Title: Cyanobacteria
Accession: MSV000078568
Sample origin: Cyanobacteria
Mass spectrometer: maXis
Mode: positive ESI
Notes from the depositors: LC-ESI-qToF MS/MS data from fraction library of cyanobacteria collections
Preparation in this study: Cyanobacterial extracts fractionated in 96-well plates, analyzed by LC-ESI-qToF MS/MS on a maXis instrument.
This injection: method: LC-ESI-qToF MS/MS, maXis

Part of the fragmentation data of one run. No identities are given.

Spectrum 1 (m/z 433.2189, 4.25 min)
433.2177, 100 / 345.1328, 83 / 306.1444, 54 / 301.1444, 41 / 347.1463, 41 / 304.1268, 39 / 199.0249, 37 / 366.0621, 32 / 409.1823, 31 / 151.0443, 30 / 161.0254, 29 / 195.0317, 29 / 238.1292, 29 / 303.1479, 29 / 250.1155, 29 / 308.1282, 29 / 387.1459, 29 / 116.0668, 28

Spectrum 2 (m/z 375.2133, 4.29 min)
373.1973, 100 / 375.2135, 74 / 287.1240, 25 / 231.0969, 23 / 246.1217, 16 / 357.2018, 15 / 289.1417, 10 / 286.1845, 9 / 245.1125, 8 / 355.1843, 8 / 358.2000, 8 / 188.0829, 7 / 356.1971, 7 / 231.1369, 7 / 301.1434, 7 / 322.1883, 6 / 191.0670, 6 / 288.1261, 6

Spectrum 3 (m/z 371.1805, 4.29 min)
371.1815, 100 / 369.3052, 43 / 297.1454, 37 / 214.1012, 36 / 228.1524, 35 / 223.0701, 33 / 197.0450, 30 / 206.1242, 30 / 350.1160, 30 / 291.2075, 28 / 128.0611, 28 / 145.1034, 27 / 145.0634, 26 / 221.0917, 26 / 143.1083, 26 / 243.1682, 26 / 244.1064, 26 / 91.0530, 25

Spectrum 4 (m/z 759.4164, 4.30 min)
391.2081, 100 / 191.0661, 48 / 245.1134, 13 / 437.1908, 11 / 392.2126, 9 / 244.1031, 6 / 303.1202, 6 / 393.2180, 6 / 389.1722, 6 / 192.0693, 6 / 408.1764, 5 / 118.0366, 4 / 409.1924, 4 / 261.0768, 4 / 165.0509, 4 / 262.1161, 4

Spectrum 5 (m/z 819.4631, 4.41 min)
437.1926, 100 / 438.1958, 35 / 405.2593, 24 / 435.2371, 9 / 439.1973, 7 / 450.2863, 6 / 406.2686, 5 / 449.2766, 4 / 407.2622, 4 / 403.2521, 4

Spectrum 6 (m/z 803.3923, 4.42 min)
437.1900, 100 / 405.2574, 73 / 438.1972, 20 / 433.2124, 19 / 407.2616, 17 / 419.2370, 17 / 435.2298, 16 / 417.2264, 14 / 418.2273, 12 / 265.0849, 12 / 803.3909, 11 / 266.0905, 11 / 406.2663, 10 / 373.2029, 10 / 393.2160, 10 / 407.2039, 10 / 245.1150, 9 / 329.1769, 9

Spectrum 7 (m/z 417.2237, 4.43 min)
417.2224, 100 / 119.0838, 39 / 415.2098, 27 / 329.1302, 21 / 245.1115, 20 / 120.0852, 18 / 401.2239, 18 / 317.1340, 18 / 243.0983, 17 / 257.1476, 15 / 210.0636, 14 / 330.1673, 14 / 213.0919, 14 / 298.9875, 14 / 241.1551, 13 / 331.1526, 13 / 177.0246, 13 / 271.0683, 12

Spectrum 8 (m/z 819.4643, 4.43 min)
437.1920, 100 / 405.2599, 33 / 438.1951, 24 / 439.2034, 9 / 435.2318, 8 / 406.2606, 6 / 433.2181, 5 / 191.0674, 5

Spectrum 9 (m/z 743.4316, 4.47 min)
391.2091, 100 / 375.2158, 50 / 373.1935, 34 / 392.2100, 32 / 303.1188, 32 / 393.2225, 21 / 151.0341, 18 / 231.0948, 17 / 287.1589, 17 / 437.1889, 15 / 374.1982, 13 / 377.2270, 12 / 376.2177, 10 / 357.2031, 10 / 405.2629, 8 / 333.2010, 8 / 269.1521, 8 / 247.0908, 7

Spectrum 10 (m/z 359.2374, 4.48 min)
359.2378, 100 / 357.2044, 29 / 341.2118, 5 / 190.0729, 4 / 159.0843, 4 / 289.0701, 4 / 144.9646, 4 / 342.2067, 4 / 335.1556, 4 / 164.0657, 4 / 237.1324, 3 / 95.0892, 3 / 276.0526, 3 / 313.1874, 3 / 146.1028, 3 / 187.9658, 3 / 217.1239, 3 / 243.0910, 3

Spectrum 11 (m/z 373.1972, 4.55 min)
373.1956, 100 / 285.1160, 41 / 247.0976, 35 / 269.1516, 34 / 257.1132, 29 / 244.1007, 26 / 147.0783, 23 / 357.2014, 23 / 183.0801, 21 / 258.1182, 21 / 185.0951, 20 / 307.0840, 19 / 246.1237, 17 / 355.1635, 17 / 286.1067, 17 / 293.2022, 17 / 238.0828, 15 / 117.0767, 14

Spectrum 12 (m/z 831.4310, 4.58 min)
437.1905, 100 / 438.1964, 33 / 407.1861, 15 / 405.2670, 12 / 634.7392, 10 / 239.1310, 8 / 419.2341, 8 / 199.0697, 8 / 435.2135, 8 / 227.0679, 8 / 331.1602, 8 / 375.2078, 8 / 417.2105, 8 / 581.1179, 8 / 163.0723, 8 / 406.2685, 8 / 435.2532, 8 / 439.1992, 8

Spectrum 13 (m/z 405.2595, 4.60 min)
405.2592, 100 / 403.2437, 35 / 289.0813, 6 / 307.0839, 6 / 203.0520, 5 / 326.9088, 5 / 263.0371, 5 / 367.2162, 5 / 145.1079, 5 / 277.0745, 4 / 219.0009, 4 / 286.9276, 4 / 299.1520, 4 / 135.0807, 4 / 330.1773, 4 / 214.0950, 4 / 235.1313, 4 / 247.0567, 4

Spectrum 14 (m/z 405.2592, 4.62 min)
405.2590, 100 / 403.2456, 40 / 107.0840, 9 / 271.1691, 6 / 145.0911, 5 / 403.1807, 5 / 154.9981, 5 / 365.1023, 5 / 343.2407, 5 / 309.0926, 5 / 329.0317, 5 / 351.7334, 5 / 211.0536, 5 / 229.1902, 5 / 121.0224, 5 / 383.2309, 5 / 325.1584, 4 / 151.0024, 4

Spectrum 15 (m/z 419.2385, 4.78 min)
419.2380, 100 / 417.2229, 54 / 331.1503, 48 / 329.1336, 21 / 247.1308, 20 / 292.1628, 20 / 401.2267, 20 / 332.1509, 15 / 375.1780, 14 / 290.1481, 12 / 273.1052, 12 / 384.2224, 11 / 263.1269, 11 / 288.1656, 10 / 273.1476, 10 / 287.1604, 9 / 145.0867, 8 / 180.0759, 8

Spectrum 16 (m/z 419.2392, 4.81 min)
419.2390, 100 / 417.2222, 37 / 331.1507, 28 / 290.1465, 15 / 332.1548, 12 / 247.1290, 12 / 287.1625, 11 / 263.1259, 10 / 401.2314, 10 / 271.1357, 9 / 259.1310, 8 / 400.2192, 7 / 178.0921, 7 / 288.1265, 7 / 246.1522, 7 / 273.1365, 7 / 135.0382, 6 / 245.1200, 6

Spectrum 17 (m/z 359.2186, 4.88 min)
359.2190, 100 / 357.2019, 14 / 151.0049, 7 / 129.0719, 6 / 311.1818, 5 / 357.1519, 5 / 129.0471, 5 / 115.0374, 5 / 183.1132, 5 / 281.1745, 5 / 175.1582, 5 / 202.0379, 5 / 185.1352, 5 / 209.0776, 5 / 229.1481, 5 / 287.2040, 4 / 187.1447, 4 / 338.8631, 4

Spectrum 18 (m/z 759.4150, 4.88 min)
391.2075, 100 / 392.2119, 21 / 263.0868, 20 / 357.2005, 16 / 303.1212, 14 / 359.2175, 11 / 393.2209, 10 / 207.1097, 7 / 152.0364, 7 / 287.1579, 7 / 154.9996, 7 / 151.0326, 7 / 305.1476, 7 / 205.0859, 7 / 304.1194, 7 / 245.0816, 7 / 159.0385, 6 / 243.1750, 6

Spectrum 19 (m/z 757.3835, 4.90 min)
391.2082, 100 / 263.0886, 20 / 392.2105, 20 / 393.2211, 8 / 287.1612, 8 / 357.2017, 7 / 373.1990, 5 / 173.0121, 4

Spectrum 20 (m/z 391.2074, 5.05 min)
357.2036, 100 / 191.0671, 66 / 263.0872, 66 / 205.0809, 60 / 193.0817, 45 / 223.0556, 38 / 358.2069, 37 / 303.1147, 34 / 179.0646, 33 / 151.0348, 30 / 304.1238, 26 / 207.0955, 25 / 189.0948, 20 / 135.0408, 19 / 175.1024, 19 / 293.2062, 18 / 287.1589, 18 / 121.0239, 17

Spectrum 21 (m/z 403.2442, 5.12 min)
403.2450, 100 / 401.2276, 30 / 140.0316, 10 / 401.1681, 10 / 289.1530, 8 / 280.1586, 8 / 317.1344, 7 / 217.0708, 7 / 383.2325, 7 / 188.1130, 7 / 161.0611, 6 / 158.0442, 6 / 191.0689, 6 / 229.0406, 6 / 129.1448, 6 / 267.1667, 6 / 151.1131, 6 / 312.9375, 6

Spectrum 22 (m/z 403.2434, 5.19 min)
403.2447, 100 / 401.2293, 51 / 299.0667, 13 / 400.3132, 10 / 359.4323, 9 / 211.0950, 8 / 264.1332, 7 / 129.0723, 7 / 158.0665, 7 / 191.0701, 7 / 302.1068, 7 / 119.0840, 7 / 254.1275, 7 / 261.0755, 7 / 131.0517, 7 / 333.1360, 6 / 109.0277, 6 / 178.0497, 6

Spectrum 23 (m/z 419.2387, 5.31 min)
419.2404, 100 / 417.2231, 38 / 293.1368, 32 / 331.1517, 31 / 219.0951, 28 / 179.0687, 22 / 329.1340, 18 / 288.1643, 17 / 133.0604, 17 / 287.1635, 16 / 175.0706, 15 / 220.1124, 14 / 235.1311, 13 / 209.1099, 13 / 319.1506, 12 / 380.4241, 10 / 127.1103, 10 / 193.0839, 10

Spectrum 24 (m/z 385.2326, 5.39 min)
309.1998, 100 / 385.2317, 44 / 310.2064, 29 / 235.1269, 23 / 291.1982, 18 / 257.1056, 17 / 283.0989, 12 / 383.1259, 11 / 354.1641, 11 / 121.0663, 10 / 111.1136, 10 / 119.0837, 10 / 333.1351, 10 / 182.0285, 10 / 242.1012, 10 / 116.0301, 9 / 123.1160, 9 / 349.1775, 9

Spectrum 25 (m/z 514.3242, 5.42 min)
514.3220, 100 / 288.1535, 8 / 299.1622, 8 / 289.1587, 7 / 293.9454, 6 / 286.1626, 6 / 383.2319, 6 / 294.1844, 5 / 210.1467, 5 / 119.0858, 4 / 123.0806, 4 / 317.1012, 4 / 193.1192, 4 / 284.1527, 4 / 493.3027, 4 / 233.1316, 4 / 257.1149, 4 / 454.1973, 4

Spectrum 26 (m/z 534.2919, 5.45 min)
534.2932, 100 / 420.2557, 17 / 532.3343, 14 / 418.2591, 12 / 347.1799, 12 / 531.3359, 12 / 153.1184, 10 / 234.1317, 10 / 412.1751, 10 / 433.2567, 10 / 147.1171, 9 / 265.1270, 9 / 275.0976, 9 / 281.2017, 9 / 263.1311, 9 / 165.0868, 9 / 308.1317, 9 / 171.1018, 9

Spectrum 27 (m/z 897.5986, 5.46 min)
611.3785, 100 / 325.1672, 59 / 211.0629, 44 / 534.2933, 40 / 612.3854, 32 / 307.1594, 28 / 229.0709, 27 / 326.1676, 26 / 257.1062, 25 / 343.1785, 23 / 308.1619, 22 / 613.3814, 15 / 212.0659, 14 / 225.0778, 14 / 479.2684, 14 / 275.1110, 14 / 327.1773, 14 / 575.3646, 13

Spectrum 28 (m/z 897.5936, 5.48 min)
611.3841, 100 / 325.1667, 61 / 307.1555, 52 / 229.0741, 43 / 343.1780, 33 / 211.0638, 33 / 612.3826, 32 / 383.1729, 21 / 331.1835, 14 / 247.0843, 14 / 479.2692, 12 / 344.1812, 12 / 308.1585, 11 / 212.0672, 11 / 575.3576, 9 / 295.1569, 7 / 613.3879, 7 / 497.2743, 7

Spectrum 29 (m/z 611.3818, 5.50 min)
325.1667, 100 / 307.1549, 80 / 229.0731, 67 / 211.0610, 58 / 343.1764, 48 / 247.0838, 26 / 326.1715, 17 / 344.1791, 16 / 308.1584, 14 / 155.1024, 14 / 384.1759, 11 / 181.0528, 11 / 199.0632, 9 / 230.0758, 9 / 243.0883, 9 / 217.0728, 9 / 313.1634, 9 / 247.1244, 8

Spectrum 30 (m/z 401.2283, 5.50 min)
401.2286, 100 / 331.1821, 32 / 399.2169, 26 / 229.0717, 26 / 225.0900, 19 / 185.0839, 18 / 175.0504, 17 / 287.1538, 16 / 211.0580, 15 / 353.1580, 15 / 141.0749, 14 / 233.1185, 14 / 137.0566, 14 / 173.0626, 14 / 210.0806, 13 / 226.0257, 13 / 261.1105, 13 / 349.1890, 13

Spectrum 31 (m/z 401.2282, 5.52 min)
401.2286, 100 / 211.0679, 30 / 399.2107, 30 / 353.1768, 28 / 325.1594, 26 / 399.3026, 26 / 204.1033, 23 / 135.0047, 21 / 133.1044, 21 / 341.1799, 21 / 269.1514, 19 / 374.1494, 19 / 261.1142, 19 / 276.1285, 19 / 296.2909, 19 / 384.2229, 19 / 290.1436, 18 / 318.2090, 18

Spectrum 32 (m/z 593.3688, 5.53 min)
309.2027, 100 / 207.0968, 32 / 310.2053, 17 / 307.1578, 11 / 325.1693, 11 / 149.0933, 8 / 208.0966, 7 / 155.1062, 5 / 291.1875, 5 / 343.1754, 5 / 424.2275, 4 / 311.2051, 4 / 292.2052, 4

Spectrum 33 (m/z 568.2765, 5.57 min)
568.2767, 100 / 207.0978, 13 / 288.1295, 12 / 489.0075, 12 / 490.2332, 11 / 201.1368, 10 / 377.6646, 10 / 384.6786, 9 / 487.0038, 9 / 348.1968, 9 / 467.2320, 9 / 211.0714, 8 / 110.0171, 8 / 291.1647, 8 / 389.7389, 8 / 260.1049, 8 / 362.1098, 8 / 531.3538, 8

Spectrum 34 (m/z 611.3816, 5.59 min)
325.1679, 100 / 307.1575, 91 / 229.0728, 82 / 211.0625, 81 / 343.1778, 72 / 247.0839, 39 / 308.1588, 24 / 326.1716, 22 / 230.0759, 17 / 241.0714, 14 / 212.0667, 13 / 479.2696, 13 / 323.1479, 12 / 344.1745, 10 / 181.0519, 10 / 383.1729, 10 / 423.1642, 9 / 245.0702, 9

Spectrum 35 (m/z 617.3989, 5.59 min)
331.1861, 100 / 333.2012, 42 / 229.0801, 37 / 309.1996, 20 / 207.0990, 15 / 332.1863, 14 / 217.0755, 12 / 325.1692, 10 / 313.1718, 10 / 287.1602, 9 / 315.1889, 9 / 334.2065, 9 / 334.2431, 7 / 406.3086, 5 / 486.1344, 5 / 304.1129, 5 / 241.0683, 5 / 203.0779, 4

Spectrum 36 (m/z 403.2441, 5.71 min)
403.2448, 100 / 401.2300, 25 / 336.2505, 4 / 383.2160, 4 / 325.1697, 4 / 291.2155, 4 / 231.1297, 4 / 380.6682, 4 / 315.0706, 4 / 158.0438, 4 / 251.1408, 4 / 334.1972, 4 / 272.1713, 3 / 383.7695, 3 / 387.1789, 3 / 357.8976, 3 / 379.1087, 3 / 239.0945, 3

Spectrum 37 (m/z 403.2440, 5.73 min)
403.2433, 100 / 401.2285, 25 / 311.7028, 6 / 247.0889, 5 / 251.1603, 5 / 141.0351, 5 / 277.0158, 5 / 383.6573, 5 / 107.0851, 4 / 193.0564, 4 / 292.1510, 4 / 159.0542, 4 / 343.1721, 4 / 151.0470, 4 / 305.1453, 4 / 293.1623, 4 / 360.8907, 4 / 158.0367, 4

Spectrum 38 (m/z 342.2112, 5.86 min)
342.2073, 100 / 277.1823, 51 / 271.2021, 33 / 323.1955, 33 / 269.2227, 30 / 263.1373, 28 / 133.0274, 26 / 340.2496, 26 / 313.0703, 26 / 171.0314, 25 / 141.0890, 24 / 325.1694, 24 / 218.1003, 22 / 229.0790, 22 / 332.8556, 22 / 278.1690, 22 / 327.2256, 22 / 286.9243, 21

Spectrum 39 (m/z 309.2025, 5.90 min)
207.0976, 100 / 179.0660, 97 / 309.2022, 70 / 137.0568, 21 / 149.0918, 21 / 235.1287, 14 / 243.1239, 14 / 206.0881, 13 / 166.0919, 11 / 307.2031, 10 / 207.1256, 10 / 307.1444, 10 / 195.0663, 10 / 275.2020, 9 / 204.0946, 9 / 230.9539, 9 / 233.2008, 9 / 269.0174, 9

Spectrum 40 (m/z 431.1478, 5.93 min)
187.0697, 100 / 143.0807, 13 / 144.0635, 10 / 159.0765, 7 / 373.1590, 7 / 187.1213, 7 / 287.1912, 6 / 355.1807, 6 / 206.1271, 6 / 333.1867, 6 / 169.0658, 6 / 127.0563, 6 / 350.8874, 6 / 379.3105, 6 / 413.1336, 6 / 245.1743, 6 / 246.1258, 6 / 387.8591, 6

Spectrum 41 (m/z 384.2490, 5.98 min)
309.2076, 100 / 206.1126, 88 / 234.1468, 74 / 297.2516, 74 / 251.1312, 71 / 281.7058, 70 / 101.0588, 69 / 306.0109, 69 / 355.1915, 69 / 365.1488, 69 / 207.1340, 68 / 147.0760, 65 / 263.1310, 65 / 139.0726, 64 / 275.1961, 64 / 271.1564, 62 / 323.1521, 61 / 366.3208, 61

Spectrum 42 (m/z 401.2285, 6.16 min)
401.2264, 100 / 299.1687, 6 / 373.1781, 6 / 274.1558, 5 / 383.2316, 5 / 399.2026, 5 / 199.0733, 5 / 219.0966, 5 / 290.1153, 5 / 236.0932, 4 / 139.0370, 4 / 315.1847, 4 / 167.0678, 4 / 187.0746, 4 / 221.1056, 4 / 257.1240, 4 / 281.0338, 3 / 323.0613, 3

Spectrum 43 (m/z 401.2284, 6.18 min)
401.2283, 100 / 399.2154, 5 / 363.2455, 5 / 175.0358, 5 / 274.1544, 4 / 167.0634, 4 / 385.2345, 4 / 290.1071, 4 / 323.2109, 4 / 299.9103, 3 / 351.3162, 3 / 163.1082, 3 / 219.1057, 3 / 253.1478, 3 / 273.1233, 3 / 111.0382, 3 / 159.0438, 3 / 200.0683, 3

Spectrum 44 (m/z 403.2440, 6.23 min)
403.2451, 100 / 401.2267, 36 / 274.1521, 8 / 315.1493, 8 / 217.1261, 7 / 241.0777, 6 / 341.2237, 6 / 255.1755, 6 / 157.1044, 6 / 291.0424, 6 / 313.7896, 6 / 401.3490, 6 / 219.1015, 5 / 342.1877, 5 / 368.8168, 5 / 346.1942, 5 / 139.0352, 5 / 230.1379, 5

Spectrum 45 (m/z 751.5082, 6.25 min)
387.2490, 100 / 388.2512, 22 / 385.2335, 10 / 386.2424, 6

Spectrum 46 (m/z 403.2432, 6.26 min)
403.2440, 100 / 401.2285, 14 / 315.1520, 9 / 359.1898, 7 / 385.2303, 6 / 377.1934, 6 / 401.1541, 4 / 203.1783, 4 / 229.0482, 4 / 333.1652, 4 / 164.0679, 4 / 217.1938, 4 / 218.1923, 4 / 382.1986, 4 / 168.0695, 4 / 230.1322, 4 / 386.2377, 4 / 179.0631, 3

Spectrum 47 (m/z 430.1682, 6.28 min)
430.1677, 100 / 297.1168, 64 / 165.0477, 35 / 298.1163, 20 / 133.0760, 10 / 299.1141, 10 / 365.2288, 10 / 131.0562, 10 / 289.1949, 7 / 366.2261, 7 / 365.2008, 7 / 139.0446, 7 / 387.2597, 6 / 343.2159, 6 / 123.0274, 6 / 263.0474, 6 / 313.1096, 6 / 409.2228, 6

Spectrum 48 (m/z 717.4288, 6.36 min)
381.2002, 100 / 363.1919, 40 / 343.2222, 35 / 382.2050, 31 / 281.1122, 30 / 211.0672, 20 / 383.2179, 16 / 293.1137, 15 / 359.2127, 14 / 717.4220, 14 / 269.1188, 14 / 342.2086, 13 / 359.2399, 13 / 354.2175, 11 / 357.1786, 11 / 341.2043, 10 / 419.2367, 10 / 147.1154, 9

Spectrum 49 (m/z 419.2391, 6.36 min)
219.0989, 100 / 419.2398, 46 / 273.1447, 38 / 275.1073, 16 / 194.0873, 15 / 290.1537, 15 / 247.1249, 15 / 393.1863, 15 / 166.0602, 14 / 321.2455, 14 / 220.1031, 13 / 276.1086, 13 / 343.2205, 13 / 324.2376, 12 / 221.0504, 11 / 187.1044, 11 / 122.1091, 10 / 301.2115, 10

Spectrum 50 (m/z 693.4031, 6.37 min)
359.2178, 100 / 271.1298, 60 / 341.2079, 36 / 360.2191, 23 / 272.1286, 10 / 357.1758, 10 / 342.2173, 10 / 361.2199, 8 / 357.1995, 6 / 363.1881, 5 / 377.2295, 5 / 247.1262, 5 / 359.1776, 5 / 401.2297, 5 / 259.1307, 5 / 375.1814, 5 / 211.1179, 4 / 230.1251, 4

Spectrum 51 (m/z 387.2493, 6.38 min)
387.2477, 100 / 385.2341, 49 / 144.0636, 18 / 323.1488, 12 / 351.2342, 12 / 233.1170, 11 / 93.0678, 11 / 307.1019, 10 / 355.2106, 10 / 344.2158, 10 / 359.1227, 10 / 343.2231, 9 / 312.2120, 9 / 179.0203, 9 / 237.0370, 9 / 357.1785, 9 / 275.0973, 8 / 193.0339, 8

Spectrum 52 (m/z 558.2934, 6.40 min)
558.2937, 100 / 326.1721, 18 / 470.2437, 8 / 331.2424, 7 / 337.1771, 7 / 330.1819, 7 / 220.9321, 6 / 261.9836, 6 / 538.9747, 6 / 246.1135, 6 / 258.1791, 6 / 124.0811, 6 / 307.1336, 6 / 490.2910, 6 / 297.2452, 6 / 327.1544, 6 / 120.0831, 6 / 239.0795, 6

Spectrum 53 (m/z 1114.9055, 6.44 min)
569.9492, 100 / 567.9508, 82 / 571.9479, 43 / 531.9747, 34 / 568.9508, 27 / 565.9542, 26 / 570.9498, 23 / 495.9940, 19 / 493.9977, 17 / 533.9725, 17 / 529.9743, 16 / 566.9525, 12 / 572.9370, 9 / 497.9940, 9 / 530.9769, 8 / 573.9399, 7 / 500.9835, 6 / 536.9659, 6

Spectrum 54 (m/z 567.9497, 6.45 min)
567.9478, 100 / 565.9507, 43 / 531.9738, 24 / 529.9758, 16 / 112.0191, 15 / 497.9909, 13 / 495.9955, 10 / 533.9666, 10 / 365.1983, 9 / 233.0215, 9 / 493.9978, 9 / 436.0428, 8 / 175.1349, 7 / 496.9951, 7 / 564.3150, 6 / 528.2799, 6 / 97.0262, 6 / 225.0783, 6

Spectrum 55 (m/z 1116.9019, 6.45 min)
567.9479, 100 / 569.9481, 88 / 571.9441, 42 / 568.9529, 30 / 565.9504, 30 / 572.9498, 22 / 495.9903, 22 / 573.9377, 21 / 531.9714, 14 / 570.9431, 13 / 497.9908, 11 / 530.9748, 11 / 746.5505, 9 / 809.2967, 9 / 569.3238, 9 / 570.3121, 9 / 530.0518, 9 / 606.3422, 9

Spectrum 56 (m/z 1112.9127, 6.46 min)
567.9470, 100 / 569.9443, 98 / 565.9525, 40 / 571.9460, 36 / 529.9715, 34 / 531.9693, 28 / 570.9503, 24 / 573.9319, 22 / 496.0045, 21 / 566.9466, 18 / 530.9783, 13 / 532.9680, 13 / 112.0452, 10 / 533.9712, 10 / 568.9519, 10 / 362.1163, 10 / 822.6406, 10 / 497.9838, 9

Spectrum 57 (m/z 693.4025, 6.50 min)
359.2172, 100 / 360.2213, 26 / 190.0941, 22 / 341.2064, 16 / 207.0963, 8 / 219.0954, 8 / 342.2130, 6 / 175.1049, 6 / 693.3940, 5 / 375.1821, 5

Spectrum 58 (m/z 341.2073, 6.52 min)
341.2069, 100 / 325.2141, 22 / 141.0652, 8 / 283.1033, 8 / 260.1235, 8 / 294.1705, 8 / 176.1198, 8 / 320.7408, 8 / 301.0895, 7 / 273.1752, 7 / 125.1316, 7 / 203.1397, 7 / 285.2238, 7 / 167.0871, 7 / 268.1293, 7 / 271.1230, 6 / 298.1817, 6 / 182.1169, 6

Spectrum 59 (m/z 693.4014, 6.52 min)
359.2169, 100 / 231.0986, 24 / 341.2061, 22 / 360.2207, 22 / 190.0948, 8 / 357.1719, 8 / 207.0982, 8 / 361.2252, 7 / 219.0974, 7 / 375.1807, 6 / 693.4055, 6 / 342.2105, 6 / 189.0872, 5 / 253.0771, 5 / 153.0537, 4 / 232.0980, 4 / 271.1265, 4 / 191.0985, 4

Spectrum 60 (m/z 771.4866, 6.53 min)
771.4786, 100 / 431.2183, 14 / 685.3849, 11 / 401.2282, 11 / 299.1448, 9 / 231.0954, 9 / 365.2200, 9 / 361.1916, 9 / 303.1202, 9 / 385.2538, 9 / 769.4379, 9 / 367.2044, 8 / 311.1261, 8 / 435.1053, 8 / 406.2703, 8 / 442.2924, 8 / 267.1557, 8 / 223.0873, 8

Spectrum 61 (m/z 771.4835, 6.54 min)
771.4861, 100 / 431.2066, 11 / 481.3100, 9 / 251.0587, 9 / 547.3140, 9 / 767.4305, 9 / 181.1275, 8 / 381.2002, 8 / 405.2360, 8 / 321.1265, 8 / 393.2041, 8 / 407.2075, 8 / 491.1322, 8 / 226.1004, 8 / 609.5412, 8 / 151.0344, 7 / 172.0507, 7 / 288.1631, 7

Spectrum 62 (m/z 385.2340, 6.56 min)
385.2333, 100 / 383.2173, 10 / 343.2038, 9 / 176.0865, 7 / 165.0199, 6 / 105.0695, 6 / 247.0596, 6 / 192.1468, 6 / 274.1170, 6 / 287.0993, 6 / 276.0978, 5 / 147.0757, 5 / 287.0588, 5 / 347.7059, 5 / 135.0736, 5 / 275.1197, 5 / 142.0527, 5 / 180.0733, 5

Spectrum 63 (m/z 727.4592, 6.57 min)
727.4561, 100 / 357.1655, 11 / 385.2229, 11 / 223.0636, 10 / 164.1262, 10 / 657.1224, 10 / 189.0882, 9 / 391.7287, 9 / 379.2978, 9 / 349.2975, 9 / 331.1873, 9 / 407.1185, 9 / 445.2191, 9 / 484.8834, 9 / 199.1118, 8 / 208.1432, 8 / 305.1952, 8 / 209.0459, 8

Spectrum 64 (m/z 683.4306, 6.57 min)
683.4285, 100 / 348.2871, 24 / 625.3565, 14 / 345.2361, 11 / 226.0881, 10 / 381.1939, 9 / 231.1081, 9 / 344.2346, 9 / 505.0393, 8 / 292.2212, 8 / 359.2248, 8 / 593.6937, 8 / 270.3175, 8 / 603.2714, 8 / 223.0814, 7 / 320.2641, 7 / 559.2420, 7 / 625.3118, 7

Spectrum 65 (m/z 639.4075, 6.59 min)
639.4018, 100 / 637.4384, 18 / 360.2126, 16 / 301.1395, 15 / 301.2113, 12 / 223.1469, 11 / 255.2052, 11 / 302.2225, 11 / 283.2036, 10 / 157.0991, 9 / 293.1488, 9 / 620.4254, 9 / 231.0986, 8 / 303.1862, 8 / 147.1144, 8 / 173.0754, 7 / 291.2048, 7 / 348.3018, 7

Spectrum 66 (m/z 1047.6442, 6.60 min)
357.1735, 100 / 375.1813, 88 / 393.1927, 31 / 553.2876, 24 / 376.1824, 24 / 693.4021, 22 / 513.2479, 22 / 675.3948, 21 / 351.1078, 20 / 717.4188, 19 / 227.0565, 19 / 363.1807, 17 / 711.4096, 17 / 209.0469, 16 / 374.1559, 15 / 253.0703, 15 / 501.2453, 14 / 213.0412, 14

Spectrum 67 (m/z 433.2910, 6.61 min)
433.2891, 100 / 187.0699, 21 / 359.2244, 11 / 337.2342, 10 / 143.0802, 10 / 335.1839, 9 / 431.2329, 7 / 114.0513, 6 / 301.2179, 6 / 431.2881, 5 / 431.3487, 5 / 338.2299, 5 / 231.0989, 5 / 323.2272, 5 / 303.2352, 5 / 126.0531, 5 / 141.0253, 5 / 170.0630, 5

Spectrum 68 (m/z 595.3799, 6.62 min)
595.3785, 100 / 353.1986, 13 / 319.2141, 11 / 371.2094, 11 / 509.2647, 9 / 185.0677, 9 / 308.6698, 9 / 289.1404, 8 / 343.1343, 8 / 442.1468, 8 / 287.2820, 8 / 592.4288, 8 / 508.2434, 7 / 185.9949, 7 / 271.1957, 7 / 361.1620, 7 / 214.1564, 7 / 591.2917, 7

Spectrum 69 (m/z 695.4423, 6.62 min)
359.2181, 100 / 191.0663, 20 / 360.2198, 19 / 381.1958, 17 / 341.2050, 10 / 385.2317, 10 / 693.4027, 6 / 386.2318, 6 / 363.1970, 5 / 342.2141, 5 / 215.1379, 4 / 271.1312, 4 / 274.1152, 4 / 361.2218, 4 / 375.1798, 4

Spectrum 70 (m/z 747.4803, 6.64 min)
385.2317, 100 / 386.2350, 27 / 387.2488, 14 / 411.2577, 7 / 348.2887, 6 / 346.7308, 5 / 419.2386, 5 / 426.2910, 5 / 363.1906, 4 / 404.2656, 4 / 575.3680, 4 / 234.1252, 4 / 312.1130, 4 / 433.3032, 4

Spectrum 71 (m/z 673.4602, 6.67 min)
359.2171, 100 / 191.0655, 48 / 337.2325, 45 / 360.2188, 27 / 235.1304, 18 / 357.1714, 15 / 341.2071, 14 / 361.2252, 10 / 236.1335, 9 / 245.1122, 7 / 338.2379, 7 / 358.1692, 6 / 257.1107, 5 / 192.0682, 4 / 339.2295, 4 / 359.1483, 4

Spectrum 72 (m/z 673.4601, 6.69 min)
359.2162, 100 / 337.2318, 54 / 191.0660, 38 / 235.1302, 34 / 341.2033, 20 / 257.1097, 20 / 360.2180, 17 / 231.0981, 14 / 362.2307, 11 / 361.2325, 11 / 342.2066, 7 / 273.1417, 6 / 363.2483, 6 / 175.1082, 6 / 190.0968, 6 / 215.1422, 6 / 303.1448, 5 / 192.0697, 5

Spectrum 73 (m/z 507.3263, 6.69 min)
507.3269, 100 / 257.1030, 12 / 387.2488, 10 / 395.1163, 9 / 161.1009, 7 / 171.0710, 7 / 243.1243, 6 / 381.2621, 6 / 486.3531, 6 / 422.2282, 6 / 201.0204, 6 / 322.2543, 6 / 346.1936, 6 / 498.2636, 6 / 127.0336, 6 / 142.0600, 6 / 151.1126, 6 / 330.7997, 5

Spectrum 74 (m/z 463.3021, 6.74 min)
463.3032, 100 / 219.0925, 79 / 242.9733, 51 / 244.9710, 41 / 134.0954, 31 / 179.0034, 26 / 246.9695, 21 / 188.0515, 17 / 221.0914, 12 / 208.9906, 12 / 220.0954, 12 / 461.0566, 11 / 206.9962, 11 / 144.0340, 10 / 180.0034, 10 / 143.0244, 10 / 182.9915, 9 / 377.1956, 8
